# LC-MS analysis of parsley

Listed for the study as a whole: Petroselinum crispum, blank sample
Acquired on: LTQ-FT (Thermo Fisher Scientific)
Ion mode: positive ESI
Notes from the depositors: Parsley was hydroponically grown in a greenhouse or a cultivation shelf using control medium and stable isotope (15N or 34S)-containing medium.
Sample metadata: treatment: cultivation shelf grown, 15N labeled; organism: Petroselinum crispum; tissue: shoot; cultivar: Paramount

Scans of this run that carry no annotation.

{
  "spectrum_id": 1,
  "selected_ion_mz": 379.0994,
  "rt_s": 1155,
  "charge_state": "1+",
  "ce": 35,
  "masses": [201.018, 219.115, 233.241, 246.970, 291.142, 319.089, 320.062, 333.765, 335.389, 336.358, 337.186, 345.046, 349.029, 363.123],
  "heights": [302, 202, 51, 61, 115, 145, 56, 44, 86, 70, 117, 185, 60, 1000]
}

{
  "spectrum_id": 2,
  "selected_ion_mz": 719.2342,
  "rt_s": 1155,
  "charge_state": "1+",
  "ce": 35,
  "masses": [385.722, 550.337, 587.000, 600.050, 648.128, 700.436],
  "heights": [934, 1000, 497, 392, 115, 344]
}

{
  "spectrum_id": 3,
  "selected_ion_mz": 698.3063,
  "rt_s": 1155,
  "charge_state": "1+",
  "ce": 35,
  "masses": [207.123, 284.020, 391.825, 432.170],
  "heights": [984, 542, 587, 1000]
}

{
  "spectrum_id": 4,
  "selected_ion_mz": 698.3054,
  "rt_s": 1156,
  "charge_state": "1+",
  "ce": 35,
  "masses": [462.398, 474.900, 552.203, 600.255, 668.416, 677.841],
  "heights": [437, 269, 511, 1000, 685, 579]
}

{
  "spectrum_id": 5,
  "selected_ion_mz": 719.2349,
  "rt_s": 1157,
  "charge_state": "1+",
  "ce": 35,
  "masses": [482.442, 589.948, 702.496],
  "heights": [1000, 184, 544]
}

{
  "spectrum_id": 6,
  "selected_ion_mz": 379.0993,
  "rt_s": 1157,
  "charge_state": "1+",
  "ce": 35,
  "masses": [201.039, 218.975, 263.102, 276.149, 291.042, 319.143, 321.133, 334.190, 335.029, 336.065, 337.113, 345.049, 353.047, 363.171],
  "heights": [534, 619, 132, 85, 156, 418, 151, 183, 131, 118, 154, 383, 85, 1000]
}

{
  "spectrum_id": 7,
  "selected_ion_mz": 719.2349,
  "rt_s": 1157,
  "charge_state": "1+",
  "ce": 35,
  "masses": [381.193, 589.002, 684.724],
  "heights": [195, 1000, 830]
}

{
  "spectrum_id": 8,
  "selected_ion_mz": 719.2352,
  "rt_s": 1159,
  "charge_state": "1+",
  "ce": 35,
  "masses": [381.356, 541.023, 559.176, 566.041, 615.198, 658.480],
  "heights": [1000, 261, 566, 601, 341, 500]
}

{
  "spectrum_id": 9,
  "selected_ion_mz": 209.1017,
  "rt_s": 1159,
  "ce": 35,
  "masses": [111.061, 134.892, 144.981, 149.032, 152.941, 162.951, 165.036, 167.055, 168.068, 176.971, 181.035, 191.062, 193.098],
  "heights": [39, 33, 92, 80, 40, 1000, 45, 107, 54, 41, 166, 548, 73]
}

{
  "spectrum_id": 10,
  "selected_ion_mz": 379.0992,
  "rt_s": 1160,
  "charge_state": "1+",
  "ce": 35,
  "masses": [247.004, 247.914, 249.005, 259.988, 277.191, 289.175, 289.916, 333.858, 335.987, 344.339, 350.202, 356.105, 361.328, 362.248],
  "heights": [195, 103, 110, 61, 72, 204, 92, 188, 1000, 120, 70, 99, 127, 107]
}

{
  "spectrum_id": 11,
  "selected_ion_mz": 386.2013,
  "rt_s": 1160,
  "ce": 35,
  "masses": [114.999, 273.801, 282.259, 295.000, 296.317, 323.075, 324.745, 330.286, 339.927, 350.260, 356.081, 359.027, 366.182, 368.058],
  "heights": [135, 121, 899, 1000, 178, 144, 159, 123, 351, 112, 91, 144, 259, 68]
}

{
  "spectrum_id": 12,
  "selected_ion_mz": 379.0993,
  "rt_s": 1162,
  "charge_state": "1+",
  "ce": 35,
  "masses": [229.253, 232.123, 247.076, 289.195, 298.095, 303.947, 320.210, 332.989, 334.002, 336.037, 350.237, 361.380, 362.099, 366.279],
  "heights": [98, 71, 185, 68, 147, 58, 70, 63, 246, 1000, 60, 104, 127, 59]
}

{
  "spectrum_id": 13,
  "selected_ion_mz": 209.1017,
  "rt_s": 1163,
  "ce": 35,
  "masses": [111.031, 138.914, 145.015, 149.024, 153.020, 162.922, 165.114, 166.901, 167.887, 177.052, 181.129, 191.072, 193.073, 199.960],
  "heights": [66, 45, 102, 47, 45, 1000, 73, 228, 94, 111, 276, 727, 60, 42]
}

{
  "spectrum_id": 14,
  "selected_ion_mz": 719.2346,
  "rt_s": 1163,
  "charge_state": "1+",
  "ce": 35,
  "masses": [568.611, 586.856, 589.221, 590.029, 622.951, 706.224],
  "heights": [490, 1000, 439, 312, 383, 454]
}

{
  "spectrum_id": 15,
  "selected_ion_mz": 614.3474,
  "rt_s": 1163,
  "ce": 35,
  "masses": [230.033, 237.248, 396.379, 404.034, 405.959, 436.065, 443.202, 444.087, 480.053, 482.183, 494.900, 567.979, 578.127, 595.565],
  "heights": [395, 1000, 344, 241, 409, 844, 184, 684, 332, 909, 368, 722, 923, 748]
}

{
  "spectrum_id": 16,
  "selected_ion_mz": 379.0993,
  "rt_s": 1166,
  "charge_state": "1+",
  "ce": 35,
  "masses": [247.127, 260.846, 275.743, 278.280, 289.167, 301.136, 318.250, 321.151, 325.237, 334.133, 336.056, 350.390, 361.258, 362.204],
  "heights": [269, 37, 108, 52, 120, 40, 106, 135, 53, 251, 1000, 68, 148, 118]
}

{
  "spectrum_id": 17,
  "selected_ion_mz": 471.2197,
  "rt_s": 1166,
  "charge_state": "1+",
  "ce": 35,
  "masses": [132.952, 175.015, 258.920, 265.065, 302.134, 311.103, 339.277, 360.224, 368.715, 374.655, 419.384, 427.071, 427.950, 454.753],
  "heights": [68, 52, 63, 294, 131, 48, 60, 62, 1000, 48, 48, 234, 54, 66]
}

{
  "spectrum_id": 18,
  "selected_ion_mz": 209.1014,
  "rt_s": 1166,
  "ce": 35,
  "masses": [122.975, 135.100, 145.017, 149.084, 153.079, 162.891, 164.974, 167.001, 167.945, 177.095, 179.143, 181.049, 191.092, 192.970],
  "heights": [37, 39, 85, 85, 42, 1000, 46, 109, 65, 66, 33, 222, 619, 58]
}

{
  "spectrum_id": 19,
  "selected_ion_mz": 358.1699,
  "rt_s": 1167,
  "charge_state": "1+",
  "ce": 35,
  "masses": [144.959, 162.895, 197.996, 272.155, 276.894, 289.013, 294.200, 297.137, 306.903, 324.378, 324.987, 341.356, 342.244, 342.852],
  "heights": [93, 106, 94, 110, 100, 255, 139, 185, 188, 417, 940, 334, 187, 1000]
}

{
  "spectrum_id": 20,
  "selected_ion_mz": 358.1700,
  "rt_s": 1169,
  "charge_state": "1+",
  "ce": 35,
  "masses": [115.006, 208.805, 257.916, 258.814, 294.829, 339.287, 340.136, 340.815],
  "heights": [59, 95, 34, 306, 1000, 41, 157, 495]
}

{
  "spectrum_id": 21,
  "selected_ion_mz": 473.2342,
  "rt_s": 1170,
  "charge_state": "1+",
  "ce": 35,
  "masses": [133.056, 265.143, 292.131, 295.124, 302.149, 329.175, 339.083, 366.876, 369.230, 394.987, 397.103, 426.107, 427.128, 455.036],
  "heights": [262, 993, 170, 201, 398, 137, 446, 130, 1000, 146, 170, 174, 175, 274]
}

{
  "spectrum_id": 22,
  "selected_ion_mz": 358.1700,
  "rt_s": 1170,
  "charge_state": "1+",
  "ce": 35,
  "masses": [127.006, 180.056, 259.056, 271.191, 289.001, 293.976, 294.780, 296.017, 297.101, 306.921, 324.270, 324.945, 337.181, 343.033],
  "heights": [51, 71, 51, 80, 184, 173, 85, 134, 198, 115, 170, 1000, 50, 675]
}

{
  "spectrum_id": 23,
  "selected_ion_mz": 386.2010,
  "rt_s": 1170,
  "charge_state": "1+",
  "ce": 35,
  "masses": [114.932, 142.985, 236.946, 241.062, 253.931, 258.908, 281.258, 282.266, 295.300, 342.737, 350.269, 367.864, 369.233, 376.379],
  "heights": [219, 134, 375, 273, 515, 973, 1000, 360, 628, 282, 224, 578, 622, 205]
}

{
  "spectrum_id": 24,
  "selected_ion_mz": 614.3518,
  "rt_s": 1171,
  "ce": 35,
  "masses": [300.844, 432.155, 436.215, 480.443, 492.977, 528.242, 536.145, 542.824, 553.513, 555.120, 568.179, 583.414, 596.231, 597.175],
  "heights": [329, 369, 257, 1000, 363, 775, 319, 495, 196, 215, 283, 326, 265, 293]
}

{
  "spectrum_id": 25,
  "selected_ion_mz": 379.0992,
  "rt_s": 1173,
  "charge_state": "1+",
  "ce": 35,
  "masses": [181.128, 196.208, 229.244, 231.070, 247.088, 258.781, 275.891, 277.010, 315.100, 333.217, 337.985, 341.722, 360.182, 361.191],
  "heights": [204, 166, 152, 180, 1000, 313, 228, 205, 173, 816, 141, 188, 349, 528]
}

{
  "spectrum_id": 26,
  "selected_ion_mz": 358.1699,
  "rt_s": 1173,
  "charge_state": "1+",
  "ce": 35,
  "masses": [114.882, 150.005, 163.014, 208.871, 257.866, 258.787, 276.840, 294.324, 294.970, 339.982, 340.761],
  "heights": [70, 35, 43, 148, 50, 396, 31, 249, 1000, 83, 561]
}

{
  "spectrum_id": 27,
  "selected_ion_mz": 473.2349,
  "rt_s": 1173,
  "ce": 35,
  "masses": [133.041, 174.938, 264.963, 295.217, 325.057, 338.901, 340.666, 368.401, 369.131, 369.739, 370.379, 381.185, 396.121, 427.172],
  "heights": [143, 91, 935, 151, 141, 128, 115, 486, 1000, 65, 66, 64, 136, 330]
}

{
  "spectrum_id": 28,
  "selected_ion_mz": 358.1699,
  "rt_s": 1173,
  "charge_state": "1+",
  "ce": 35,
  "masses": [144.909, 180.065, 271.155, 272.000, 288.792, 294.228, 295.323, 296.141, 297.042, 315.973, 324.020, 324.881, 341.386, 342.757],
  "heights": [49, 76, 59, 91, 184, 244, 57, 90, 139, 99, 100, 1000, 345, 872]
}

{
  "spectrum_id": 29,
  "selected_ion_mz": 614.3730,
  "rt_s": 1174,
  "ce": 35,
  "masses": [393.772, 434.971, 466.113, 479.914, 482.953, 516.872, 520.970, 541.932, 547.431, 551.392, 553.879, 568.412, 577.896, 591.571],
  "heights": [118, 190, 311, 279, 323, 233, 100, 307, 1000, 208, 259, 136, 996, 100]
}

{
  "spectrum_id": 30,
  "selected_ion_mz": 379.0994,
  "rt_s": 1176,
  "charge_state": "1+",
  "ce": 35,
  "masses": [181.142, 231.046, 247.003, 262.892, 275.948, 289.248, 291.053, 301.162, 315.158, 318.928, 331.229, 332.010, 361.095, 370.300],
  "heights": [1000, 364, 630, 769, 325, 315, 417, 295, 564, 774, 424, 295, 643, 654]
}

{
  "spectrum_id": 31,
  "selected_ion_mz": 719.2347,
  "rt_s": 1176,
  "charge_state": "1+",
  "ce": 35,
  "masses": [518.716, 527.866, 584.985, 614.981, 628.917, 660.013, 680.685],
  "heights": [292, 125, 564, 1000, 209, 464, 75]
}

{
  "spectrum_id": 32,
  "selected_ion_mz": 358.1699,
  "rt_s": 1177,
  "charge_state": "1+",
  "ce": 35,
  "masses": [114.980, 208.851, 258.744, 294.857, 339.847, 340.716],
  "heights": [72, 92, 306, 1000, 97, 469]
}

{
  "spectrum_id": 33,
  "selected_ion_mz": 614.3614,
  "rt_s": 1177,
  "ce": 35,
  "masses": [322.157, 331.976, 393.728, 406.217, 443.363, 444.037, 487.307, 549.926, 553.856, 555.760, 577.273, 590.654, 592.383, 596.050],
  "heights": [67, 290, 82, 147, 1000, 247, 98, 228, 74, 147, 323, 228, 260, 401]
}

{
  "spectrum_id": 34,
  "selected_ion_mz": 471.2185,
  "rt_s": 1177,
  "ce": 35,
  "masses": [267.005, 277.093, 301.113, 323.048, 335.114, 337.162, 367.090, 379.080, 385.108, 389.941, 407.276, 425.062, 435.100, 448.414],
  "heights": [96, 42, 36, 157, 56, 119, 60, 115, 76, 74, 43, 1000, 39, 44]
}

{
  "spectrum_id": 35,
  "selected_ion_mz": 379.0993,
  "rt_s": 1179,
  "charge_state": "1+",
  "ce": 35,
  "masses": [180.880, 247.035, 249.281, 261.031, 276.057, 288.902, 297.288, 319.162, 331.261, 331.988, 333.036, 343.099, 360.938, 361.766],
  "heights": [216, 273, 104, 112, 137, 100, 78, 98, 243, 91, 298, 97, 1000, 104]
}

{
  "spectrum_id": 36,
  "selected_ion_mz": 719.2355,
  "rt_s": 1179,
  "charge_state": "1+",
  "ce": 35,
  "masses": [377.200, 411.128, 465.308, 527.174, 571.172, 585.252, 599.103, 654.563, 700.795],
  "heights": [242, 265, 312, 895, 1000, 816, 135, 499, 884]
}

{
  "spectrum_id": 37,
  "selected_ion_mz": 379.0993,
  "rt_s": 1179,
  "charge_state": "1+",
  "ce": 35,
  "masses": [201.024, 219.056, 247.054, 265.054, 275.141, 290.973, 300.166, 319.117, 320.886, 335.236, 336.940, 345.122, 362.020, 363.065],
  "heights": [195, 186, 41, 46, 59, 128, 47, 263, 78, 95, 87, 337, 66, 1000]
}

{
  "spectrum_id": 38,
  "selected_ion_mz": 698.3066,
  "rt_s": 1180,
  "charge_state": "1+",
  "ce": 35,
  "masses": [444.082, 450.231, 527.620, 528.675, 535.280, 564.440, 623.030, 670.477, 674.925, 680.061],
  "heights": [330, 610, 791, 333, 241, 477, 1000, 420, 920, 569]
}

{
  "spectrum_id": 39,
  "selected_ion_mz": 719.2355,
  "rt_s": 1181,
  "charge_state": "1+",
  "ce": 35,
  "masses": [376.992, 513.124, 637.887, 645.641, 675.089, 683.485],
  "heights": [199, 218, 1000, 494, 361, 821]
}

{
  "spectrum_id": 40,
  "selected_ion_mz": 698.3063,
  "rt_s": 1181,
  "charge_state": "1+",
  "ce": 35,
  "masses": [412.493, 438.121, 490.281, 507.782, 512.371, 536.483, 546.214, 564.042, 643.148],
  "heights": [154, 302, 151, 255, 307, 159, 256, 1000, 406]
}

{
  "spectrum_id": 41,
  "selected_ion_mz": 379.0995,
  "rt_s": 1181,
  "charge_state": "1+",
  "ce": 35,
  "masses": [200.949, 219.075, 245.757, 264.975, 291.024, 319.076, 321.034, 334.188, 335.055, 336.268, 337.238, 345.126, 362.345, 363.159],
  "heights": [280, 303, 46, 58, 179, 206, 54, 41, 62, 118, 118, 237, 184, 1000]
}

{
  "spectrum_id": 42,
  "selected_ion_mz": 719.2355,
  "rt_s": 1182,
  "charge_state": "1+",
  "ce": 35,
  "masses": [538.087, 569.854, 588.189, 680.018, 701.907],
  "heights": [402, 622, 384, 739, 1000]
}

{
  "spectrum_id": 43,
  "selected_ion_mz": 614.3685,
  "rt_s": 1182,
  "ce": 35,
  "masses": [295.133, 396.303, 432.044, 443.653, 481.076, 483.000, 527.953, 554.392, 568.380, 570.436, 571.442, 584.503, 590.658, 596.503],
  "heights": [277, 280, 597, 1000, 565, 219, 151, 494, 205, 436, 437, 454, 196, 378]
}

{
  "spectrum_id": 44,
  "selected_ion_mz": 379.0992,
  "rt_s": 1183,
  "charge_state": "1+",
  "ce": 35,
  "masses": [201.018, 219.086, 247.175, 249.158, 263.063, 291.026, 317.114, 319.064, 324.359, 335.143, 337.168, 345.111, 350.239, 362.982],
  "heights": [171, 285, 91, 46, 45, 141, 50, 274, 40, 90, 99, 189, 39, 1000]
}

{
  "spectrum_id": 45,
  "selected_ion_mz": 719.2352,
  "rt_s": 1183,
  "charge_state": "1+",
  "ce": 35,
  "masses": [377.284, 588.241, 591.586, 653.191, 688.364],
  "heights": [339, 849, 948, 696, 1000]
}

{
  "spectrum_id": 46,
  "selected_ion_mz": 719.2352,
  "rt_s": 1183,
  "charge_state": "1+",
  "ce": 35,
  "masses": [417.396, 423.081, 621.399],
  "heights": [1000, 420, 521]
}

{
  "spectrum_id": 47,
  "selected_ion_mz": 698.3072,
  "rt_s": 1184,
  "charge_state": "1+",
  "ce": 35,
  "masses": [295.032, 394.205, 413.480, 447.066, 524.150, 562.127, 592.557, 610.098, 663.223, 680.163],
  "heights": [590, 141, 435, 235, 411, 452, 167, 725, 153, 1000]
}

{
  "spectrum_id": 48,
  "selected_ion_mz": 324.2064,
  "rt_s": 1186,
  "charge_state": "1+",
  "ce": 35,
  "masses": [212.117, 268.163],
  "heights": [31, 1000]
}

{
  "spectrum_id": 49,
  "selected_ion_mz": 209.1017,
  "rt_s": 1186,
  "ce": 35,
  "masses": [134.978, 139.096, 144.936, 149.091, 151.147, 153.037, 162.945, 164.976, 167.096, 167.973, 177.064, 181.130, 191.079, 192.962],
  "heights": [44, 40, 56, 49, 42, 63, 1000, 77, 92, 104, 61, 272, 766, 129]
}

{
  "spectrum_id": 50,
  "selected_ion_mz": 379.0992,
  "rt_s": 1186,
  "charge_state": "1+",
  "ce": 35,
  "masses": [181.151, 247.177, 248.211, 248.864, 260.771, 290.699, 319.895, 324.173, 333.063, 333.945, 336.157, 350.317, 361.176, 362.070],
  "heights": [109, 435, 149, 156, 291, 172, 141, 127, 147, 293, 1000, 182, 330, 454]
}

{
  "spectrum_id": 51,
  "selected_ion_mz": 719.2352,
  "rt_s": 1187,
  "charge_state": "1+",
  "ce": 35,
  "masses": [417.440, 478.895, 498.708, 512.727, 541.151, 558.510, 591.026, 641.128],
  "heights": [1000, 225, 240, 181, 245, 454, 802, 340]
}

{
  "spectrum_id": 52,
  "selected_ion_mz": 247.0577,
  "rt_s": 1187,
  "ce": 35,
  "masses": [114.942, 157.087, 158.938, 160.953, 170.992, 172.991, 186.859, 201.050, 204.995, 211.165, 217.018, 219.147, 228.970, 232.044],
  "heights": [1000, 93, 37, 34, 94, 35, 44, 163, 41, 37, 59, 70, 649, 103]
}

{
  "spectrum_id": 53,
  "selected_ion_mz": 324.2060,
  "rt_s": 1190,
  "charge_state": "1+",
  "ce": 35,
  "masses": [212.191, 268.206],
  "heights": [36, 1000]
}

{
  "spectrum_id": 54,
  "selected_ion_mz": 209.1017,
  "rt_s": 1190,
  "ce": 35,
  "masses": [135.046, 144.991, 148.940, 153.058, 162.844, 167.050, 167.955, 177.010, 181.064, 191.025, 193.042],
  "heights": [43, 89, 51, 70, 1000, 132, 99, 45, 170, 636, 55]
}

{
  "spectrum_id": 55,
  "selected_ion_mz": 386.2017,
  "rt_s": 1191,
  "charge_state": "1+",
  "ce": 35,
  "masses": [119.994, 231.233, 258.887, 281.703, 289.764, 294.292, 295.041, 295.683, 319.377, 326.071, 339.680, 351.383, 368.270, 370.992],
  "heights": [169, 157, 146, 1000, 168, 181, 256, 161, 254, 311, 276, 188, 395, 219]
}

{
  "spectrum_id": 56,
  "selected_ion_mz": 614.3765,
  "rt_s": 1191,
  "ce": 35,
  "masses": [378.228, 394.142, 405.259, 406.735, 410.131, 431.841, 444.359, 493.971, 500.720, 512.054, 523.930, 567.651, 568.404, 595.770],
  "heights": [306, 398, 161, 238, 203, 193, 216, 99, 1000, 812, 588, 788, 114, 342]
}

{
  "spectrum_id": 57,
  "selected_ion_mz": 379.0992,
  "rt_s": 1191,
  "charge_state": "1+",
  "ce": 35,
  "masses": [130.892, 199.181, 207.262, 247.188, 278.015, 290.152, 309.313, 318.398, 332.128, 333.977, 336.049, 350.098, 361.152, 362.180],
  "heights": [52, 54, 42, 68, 47, 57, 64, 59, 55, 136, 1000, 39, 229, 48]
}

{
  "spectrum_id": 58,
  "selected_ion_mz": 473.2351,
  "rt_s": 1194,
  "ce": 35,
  "masses": [259.127, 265.119, 294.880, 296.074, 321.118, 325.054, 339.134, 368.031, 368.932, 381.018, 426.962, 438.523, 454.398, 455.174],
  "heights": [179, 1000, 136, 152, 124, 181, 605, 256, 984, 142, 168, 241, 156, 336]
}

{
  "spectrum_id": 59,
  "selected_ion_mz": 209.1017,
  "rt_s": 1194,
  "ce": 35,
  "masses": [111.124, 136.960, 144.962, 146.960, 150.989, 162.953, 165.154, 167.169, 167.989, 177.105, 181.024, 191.027, 192.999, 199.963],
  "heights": [40, 36, 109, 59, 56, 1000, 34, 158, 94, 38, 187, 881, 125, 45]
}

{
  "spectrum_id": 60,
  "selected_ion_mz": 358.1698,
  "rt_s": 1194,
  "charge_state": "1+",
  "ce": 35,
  "masses": [162.998, 179.976, 197.911, 258.941, 259.782, 271.121, 288.881, 294.193, 296.908, 307.011, 325.106, 330.171, 341.342, 342.742],
  "heights": [56, 57, 57, 78, 50, 114, 218, 205, 176, 160, 789, 81, 220, 1000]
}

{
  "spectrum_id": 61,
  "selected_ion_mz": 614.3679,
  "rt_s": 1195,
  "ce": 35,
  "masses": [221.105, 307.059, 335.369, 395.146, 443.934, 451.220, 473.115, 481.220, 482.181, 510.327, 528.056, 541.314, 550.117, 596.533],
  "heights": [403, 295, 559, 515, 955, 667, 938, 349, 415, 1000, 523, 934, 480, 836]
}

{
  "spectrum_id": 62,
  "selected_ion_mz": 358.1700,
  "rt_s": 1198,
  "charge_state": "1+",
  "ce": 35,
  "masses": [114.998, 150.025, 208.755, 258.181, 258.902, 294.360, 294.980, 339.816, 340.741],
  "heights": [74, 34, 125, 75, 370, 225, 1000, 153, 558]
}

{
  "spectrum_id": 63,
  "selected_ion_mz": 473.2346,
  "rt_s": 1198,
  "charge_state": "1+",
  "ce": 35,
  "masses": [209.000, 222.963, 245.248, 265.251, 295.270, 325.180, 339.342, 340.882, 353.111, 368.420, 369.106, 396.063, 449.891, 455.156],
  "heights": [185, 145, 206, 1000, 261, 271, 276, 178, 210, 509, 698, 258, 194, 376]
}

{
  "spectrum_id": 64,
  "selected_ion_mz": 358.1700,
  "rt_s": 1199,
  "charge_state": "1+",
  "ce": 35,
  "masses": [126.988, 162.857, 180.100, 198.146, 259.260, 276.717, 288.970, 294.238, 297.347, 316.228, 323.906, 324.863, 330.126, 342.727],
  "heights": [66, 34, 85, 37, 51, 42, 159, 114, 42, 35, 82, 1000, 37, 804]
}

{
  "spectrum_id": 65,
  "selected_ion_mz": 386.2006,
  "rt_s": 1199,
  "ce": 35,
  "masses": [239.255, 241.081, 254.249, 258.158, 259.045, 281.699, 295.117, 295.742, 305.320, 338.180, 343.068, 369.095, 374.055, 381.730],
  "heights": [127, 159, 158, 89, 417, 1000, 219, 277, 198, 130, 185, 156, 362, 259]
}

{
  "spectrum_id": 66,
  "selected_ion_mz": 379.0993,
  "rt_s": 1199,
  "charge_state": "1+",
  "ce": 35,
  "masses": [247.134, 247.937, 256.163, 258.325, 260.112, 285.733, 294.234, 312.149, 333.255, 334.161, 335.950, 359.118, 361.220, 362.219],
  "heights": [137, 131, 57, 60, 67, 60, 86, 61, 59, 97, 1000, 73, 311, 413]
}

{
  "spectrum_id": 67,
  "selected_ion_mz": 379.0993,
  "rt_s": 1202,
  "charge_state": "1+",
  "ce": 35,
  "masses": [247.030, 264.120, 269.252, 277.160, 289.105, 312.057, 319.037, 321.260, 323.164, 333.384, 351.150, 360.311, 361.116, 368.307],
  "heights": [413, 190, 169, 381, 1000, 214, 251, 165, 223, 917, 492, 726, 831, 347]
}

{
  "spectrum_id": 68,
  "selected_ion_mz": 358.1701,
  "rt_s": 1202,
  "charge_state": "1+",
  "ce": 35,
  "masses": [114.991, 208.805, 226.035, 258.118, 258.760, 294.216, 294.958, 339.977],
  "heights": [58, 110, 32, 74, 299, 162, 1000, 191]
}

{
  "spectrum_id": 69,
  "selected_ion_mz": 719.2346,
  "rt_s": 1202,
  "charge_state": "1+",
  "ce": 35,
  "masses": [319.176, 377.035, 379.161, 420.949, 439.282, 543.222, 557.195, 570.993, 585.393, 621.093, 628.893, 701.210],
  "heights": [470, 699, 200, 177, 1000, 331, 131, 240, 190, 536, 495, 625]
}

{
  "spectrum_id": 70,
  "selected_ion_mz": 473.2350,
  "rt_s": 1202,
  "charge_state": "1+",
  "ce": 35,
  "masses": [133.104, 174.820, 258.810, 265.238, 324.863, 339.068, 341.028, 368.281, 369.197, 382.109, 395.139, 406.192, 427.243, 455.044],
  "heights": [349, 273, 281, 1000, 190, 502, 264, 750, 578, 205, 303, 292, 547, 366]
}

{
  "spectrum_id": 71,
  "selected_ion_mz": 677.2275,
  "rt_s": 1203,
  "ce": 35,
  "masses": [335.226, 404.806, 415.163, 491.138, 497.431, 507.392, 527.498, 543.240, 580.605, 632.767],
  "heights": [307, 199, 679, 253, 484, 1000, 200, 563, 321, 415]
}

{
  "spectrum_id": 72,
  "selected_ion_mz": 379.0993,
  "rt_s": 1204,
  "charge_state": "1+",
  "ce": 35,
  "masses": [145.129, 231.005, 247.113, 261.172, 263.208, 275.213, 289.017, 291.061, 317.099, 333.101, 348.865, 351.234, 361.087, 370.144],
  "heights": [169, 170, 627, 137, 115, 251, 262, 159, 154, 457, 330, 282, 1000, 177]
}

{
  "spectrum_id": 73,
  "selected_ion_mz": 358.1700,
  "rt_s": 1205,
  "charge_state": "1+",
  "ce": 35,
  "masses": [114.999, 150.043, 162.915, 208.859, 226.005, 258.037, 258.874, 294.288, 295.037, 339.066, 339.971, 340.728, 349.125],
  "heights": [64, 38, 33, 114, 37, 99, 410, 270, 1000, 56, 77, 719, 45]
}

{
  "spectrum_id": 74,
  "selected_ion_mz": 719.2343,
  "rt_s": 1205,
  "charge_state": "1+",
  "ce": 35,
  "masses": [395.136, 544.024, 584.934, 651.787],
  "heights": [329, 1000, 606, 715]
}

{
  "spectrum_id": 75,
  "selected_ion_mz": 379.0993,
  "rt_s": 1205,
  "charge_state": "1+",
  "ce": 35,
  "masses": [201.013, 219.096, 247.054, 265.332, 274.895, 277.011, 284.093, 290.896, 319.017, 324.123, 335.099, 337.080, 344.838, 363.013],
  "heights": [208, 300, 142, 62, 48, 70, 41, 58, 260, 97, 250, 64, 152, 1000]
}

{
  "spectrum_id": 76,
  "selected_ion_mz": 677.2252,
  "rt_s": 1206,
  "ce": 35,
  "masses": [241.821, 495.173, 538.901, 609.773, 623.410],
  "heights": [305, 1000, 364, 680, 451]
}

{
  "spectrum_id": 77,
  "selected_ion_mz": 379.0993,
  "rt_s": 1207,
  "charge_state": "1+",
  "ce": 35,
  "masses": [137.053, 201.047, 247.142, 264.859, 288.144, 289.201, 301.254, 315.180, 331.135, 337.401, 343.125, 349.219, 351.267, 361.155],
  "heights": [127, 212, 179, 146, 259, 453, 120, 85, 215, 90, 167, 241, 129, 1000]
}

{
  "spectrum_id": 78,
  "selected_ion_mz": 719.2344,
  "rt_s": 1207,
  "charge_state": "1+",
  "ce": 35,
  "masses": [395.277, 573.469, 621.192, 630.050, 678.074, 701.087],
  "heights": [279, 919, 182, 1000, 134, 327]
}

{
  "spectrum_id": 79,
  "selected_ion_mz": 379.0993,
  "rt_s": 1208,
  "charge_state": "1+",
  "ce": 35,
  "masses": [131.095, 201.048, 218.937, 233.037, 247.099, 291.067, 318.982, 321.097, 323.151, 334.108, 334.977, 337.151, 345.158, 363.112],
  "heights": [38, 206, 109, 46, 102, 92, 247, 60, 46, 40, 80, 84, 215, 1000]
}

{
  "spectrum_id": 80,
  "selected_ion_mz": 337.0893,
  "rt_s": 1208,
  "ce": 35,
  "masses": [175.025, 184.040, 187.073, 189.128, 211.116, 223.059, 247.024, 277.042, 291.170, 292.995, 305.308, 307.187, 317.938, 319.124],
  "heights": [107, 92, 116, 86, 113, 93, 338, 286, 645, 156, 83, 131, 125, 1000]
}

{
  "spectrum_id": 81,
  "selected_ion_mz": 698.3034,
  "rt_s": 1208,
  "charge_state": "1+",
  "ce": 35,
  "masses": [394.108, 485.698, 490.141, 515.129, 527.758, 564.233, 566.172, 608.419, 609.344, 679.535],
  "heights": [524, 101, 139, 122, 348, 358, 559, 220, 296, 1000]
}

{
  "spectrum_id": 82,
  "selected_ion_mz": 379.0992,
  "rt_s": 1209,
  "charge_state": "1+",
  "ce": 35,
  "masses": [200.958, 219.086, 247.158, 248.993, 290.979, 319.020, 320.969, 334.140, 335.078, 337.094, 345.026, 351.078, 362.389, 363.098],
  "heights": [270, 173, 84, 46, 196, 281, 46, 59, 128, 111, 175, 46, 198, 1000]
}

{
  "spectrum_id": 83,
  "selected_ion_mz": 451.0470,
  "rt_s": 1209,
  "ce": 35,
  "masses": [157.089, 159.042, 183.036, 187.218, 229.161, 244.947, 290.915, 319.065, 353.073, 360.668, 361.284, 391.084, 405.069, 433.082],
  "heights": [77, 70, 44, 48, 56, 132, 56, 457, 284, 77, 69, 1000, 76, 599]
}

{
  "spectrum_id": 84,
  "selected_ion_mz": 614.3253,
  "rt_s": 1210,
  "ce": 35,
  "masses": [270.918, 374.233, 390.090, 406.102, 432.122, 462.766, 479.712, 483.270, 515.951, 520.731, 525.786, 567.985, 570.019, 578.398],
  "heights": [250, 670, 402, 216, 1000, 510, 803, 396, 309, 324, 353, 848, 543, 432]
}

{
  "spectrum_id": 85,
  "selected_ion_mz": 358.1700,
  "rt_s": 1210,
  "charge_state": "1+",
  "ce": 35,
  "masses": [126.958, 180.029, 258.145, 259.017, 288.267, 288.990, 294.286, 295.997, 297.078, 306.875, 316.039, 324.311, 325.022, 342.838],
  "heights": [61, 63, 56, 65, 44, 76, 120, 72, 114, 94, 55, 328, 896, 1000]
}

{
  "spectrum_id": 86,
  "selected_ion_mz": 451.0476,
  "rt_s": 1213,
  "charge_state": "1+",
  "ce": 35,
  "masses": [183.062, 245.022, 301.163, 318.209, 319.069, 329.200, 353.088, 360.147, 361.151, 391.115, 397.457, 415.103, 433.224],
  "heights": [42, 221, 97, 35, 105, 32, 87, 33, 101, 1000, 32, 35, 426]
}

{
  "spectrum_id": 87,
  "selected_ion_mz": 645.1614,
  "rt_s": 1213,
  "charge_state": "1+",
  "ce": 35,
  "masses": [321.228, 323.096, 378.960, 439.481, 453.056, 455.202, 481.156, 483.377, 497.323, 511.316, 531.290, 584.148, 585.337, 587.106],
  "heights": [187, 789, 444, 298, 170, 377, 161, 180, 355, 218, 213, 184, 1000, 293]
}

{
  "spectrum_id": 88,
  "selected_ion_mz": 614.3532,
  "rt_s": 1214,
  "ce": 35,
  "masses": [366.377, 374.265, 406.387, 408.015, 424.430, 434.237, 443.651, 465.865, 479.954, 518.790, 530.812, 548.221, 552.600, 596.283],
  "heights": [475, 300, 553, 367, 533, 279, 427, 827, 746, 1000, 407, 297, 585, 396]
}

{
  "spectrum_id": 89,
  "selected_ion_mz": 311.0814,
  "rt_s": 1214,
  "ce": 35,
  "masses": [163.003, 180.976, 235.087, 293.092],
  "heights": [255, 1000, 157, 77]
}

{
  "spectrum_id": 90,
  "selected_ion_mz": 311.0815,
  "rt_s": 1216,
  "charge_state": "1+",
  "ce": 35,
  "masses": [144.957, 163.050, 180.980, 235.004, 293.105],
  "heights": [30, 254, 1000, 146, 65]
}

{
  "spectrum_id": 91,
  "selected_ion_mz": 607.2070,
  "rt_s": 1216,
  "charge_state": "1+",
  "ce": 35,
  "masses": [247.138, 248.160, 284.905, 322.747, 324.704, 325.334, 343.020, 379.246, 383.015, 405.902, 441.320, 474.575, 475.263, 490.093],
  "heights": [221, 265, 851, 554, 266, 235, 488, 528, 188, 208, 231, 1000, 603, 253]
}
